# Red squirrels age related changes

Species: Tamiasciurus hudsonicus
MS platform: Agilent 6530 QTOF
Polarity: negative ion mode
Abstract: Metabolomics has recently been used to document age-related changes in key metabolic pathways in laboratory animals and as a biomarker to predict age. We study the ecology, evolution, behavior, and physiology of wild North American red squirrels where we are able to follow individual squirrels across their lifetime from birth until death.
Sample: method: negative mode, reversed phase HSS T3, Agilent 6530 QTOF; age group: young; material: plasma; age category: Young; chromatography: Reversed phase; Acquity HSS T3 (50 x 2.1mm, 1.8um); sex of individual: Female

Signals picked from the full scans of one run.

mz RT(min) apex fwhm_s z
509.239 14.38 6.0e3 7 -
351.218 14.38 3.2e3 5 1
134.866 14.38 1.8e3 5 -
510.242 14.41 1.9e3 8 -
521.238 14.43 4.9e3 6 1
363.200 14.43 1.6e3 5 1
173.118 14.47 4.2e3 5 1
512.267 14.48 1.8e3 9 -
582.271 14.48 2.9e3 7 1
537.267 14.48 2.1e3 5 1
214.087 14.48 2.0e3 5 -
263.071 14.50 5.1e3 6 1
387.201 14.51 1.9e3 9 1
134.870 14.52 1.7e3 4 -
513.269 14.55 1.9e3 12 -
349.201 14.58 1.7e3 5 1
639.337 14.58 1.7e3 5 1
377.197 14.59 5.8e3 5 1
347.186 14.59 2.8e3 5 1
527.250 14.61 3.1e3 5 1
229.144 14.62 2.9e3 6 -
493.245 14.64 2.4e3 6 1
363.201 14.66 2.3e3 6 -
539.250 14.66 2.0e3 7 1
413.166 14.68 9.4e3 13 -
215.128 14.71 2.6e3 6 -
365.196 14.71 1.7e3 6 -
414.169 14.72 2.2e3 19 -
217.865 14.73 1.6e3 60 -
445.191 14.77 1.9e3 11 -
329.162 14.78 2.0e3 8 1
507.225 14.79 2.3e3 23 -
219.847 14.79 2.0e3 53 -
221.082 14.80 9.5e3 5 1
387.203 14.80 4.7e3 5 1
449.183 14.80 1.8e3 5 1
349.201 14.82 2.2e3 7 -
525.239 14.85 6.1e3 5 1
289.142 14.85 2.4e3 4 1
579.243 14.85 2.4e3 6 1
653.354 14.89 3.7e3 5 1
134.864 14.89 1.8e3 10 -
178.977 14.89 2.6e3 393 -
233.094 14.91 2.8e3 14 -
514.284 14.97 4.6e3 10 1
467.194 14.97 2.8e3 5 1
171.102 14.98 4.2e3 8 -
387.203 15.01 7.8e3 5 1
579.242 15.02 2.4e3 7 1
345.157 15.02 1.8e3 13 -
471.260 15.04 1.9e3 6 1
451.102 15.05 2.1e3 5 1
183.102 15.08 1.2e4 9 1
197.117 15.08 2.6e3 6 -
523.237 15.09 2.1e3 11 1
237.110 15.09 2.8e3 5 -
251.096 15.09 2.4e3 15 1
525.249 15.10 2.7e3 7 -
226.144 15.13 2.7e3 5 -
433.243 15.14 3.5e3 6 1
525.263 15.14 2.5e3 6 1
513.266 15.14 2.0e3 15 -
205.839 15.14 4.6e3 156 -
555.227 15.14 2.8e3 5 1
255.822 15.16 3.4e3 205 -
361.202 15.16 2.7e3 6 1
530.279 15.16 2.5e3 8 -
351.217 15.17 6.0e3 5 1
427.195 15.18 5.0e3 6 1
543.291 15.18 2.7e3 5 -
345.169 15.20 8.2e3 5 1
359.186 15.20 5.1e3 8 1
401.218 15.20 2.3e3 10 -
229.144 15.21 1.2e4 5 1
546.299 15.21 2.0e3 5 -
297.131 15.21 1.9e3 5 -
221.118 15.27 6.1e3 6 1
683.256 15.27 1.9e3 11 1
187.133 15.28 3.7e3 6 -
289.113 15.28 1.8e3 5 1
441.178 15.29 2.6e3 9 1
193.089 15.30 2.6e3 6 -
360.239 15.31 9.2e3 6 1
291.157 15.31 8.0e3 5 1
329.161 15.36 1.1e4 6 1
509.240 15.39 8.8e3 6 -
313.155 15.40 3.1e3 5 1
513.271 15.43 1.7e3 7 -
399.194 15.44 3.7e3 5 -
199.133 15.44 2.2e3 7 -
265.851 15.44 2.1e3 120 -
409.223 15.44 5.2e3 5 1
207.836 15.44 4.4e3 140 -
512.264 15.45 4.6e3 13 -
217.865 15.46 1.7e3 49 -
349.202 15.47 3.1e3 6 1
495.258 15.47 3.0e3 7 1
219.847 15.48 2.2e3 62 -
510.252 15.49 1.2e4 8 -
215.869 15.49 2.5e3 122 -
